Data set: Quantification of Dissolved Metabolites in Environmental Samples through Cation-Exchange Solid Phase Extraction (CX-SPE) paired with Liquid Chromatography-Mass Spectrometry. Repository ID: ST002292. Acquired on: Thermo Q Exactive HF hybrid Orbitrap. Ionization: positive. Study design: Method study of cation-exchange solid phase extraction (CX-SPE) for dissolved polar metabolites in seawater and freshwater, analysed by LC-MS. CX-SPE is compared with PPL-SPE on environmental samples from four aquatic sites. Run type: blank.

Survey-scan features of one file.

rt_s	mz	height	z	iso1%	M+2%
83	663.455	1.5e5	1	49	-
83	419.316	1.2e5	1	26	-
83	477.369	1.0e5	-	-	-
83	536.166	4.7e4	-	-	-
83	433.332	4.3e4	-	-	-
83	491.385	3.9e4	-	-	-
83	478.390	3.4e4	-	-	-
83	191.129	2.6e4	-	-	-
83	124.040	2.5e4	-	-	-
83	433.147	2.4e4	-	-	-
83	464.374	1.0e5	1	36	-
84	412.122	7.3e4	-	-	-
84	409.111	6.2e4	-	-	-
84	382.201	2.8e4	-	-	-
85	267.172	5.4e4	-	-	-
85	336.196	4.9e4	-	-	-
85	446.110	4.5e4	-	-	-
85	370.148	4.4e4	-	-	-
85	482.163	3.3e4	-	-	-
85	421.147	3.3e4	-	-	-
86	393.116	1.1e5	-	-	-
86	405.116	1.0e5	-	-	-
86	393.286	4.5e4	-	-	-
86	539.233	4.2e4	-	-	-
86	277.199	4.2e4	-	-	-
86	378.137	3.8e4	-	-	-
86	325.225	3.6e4	-	-	-
86	445.108	3.3e4	-	-	-
86	180.102	3.2e4	-	-	-
87	365.259	1.2e5	-	-	-
87	351.243	5.1e4	-	-	-
87	356.132	4.7e4	-	-	-
88	326.085	1.2e5	-	-	-
88	306.116	1.0e5	-	-	-
88	342.116	8.8e4	-	-	-
88	356.243	6.2e4	-	-	-
88	391.187	5.3e4	-	-	-
88	380.120	5.1e4	-	-	-
88	421.233	4.0e4	-	-	-
88	332.132	3.4e4	-	-	-
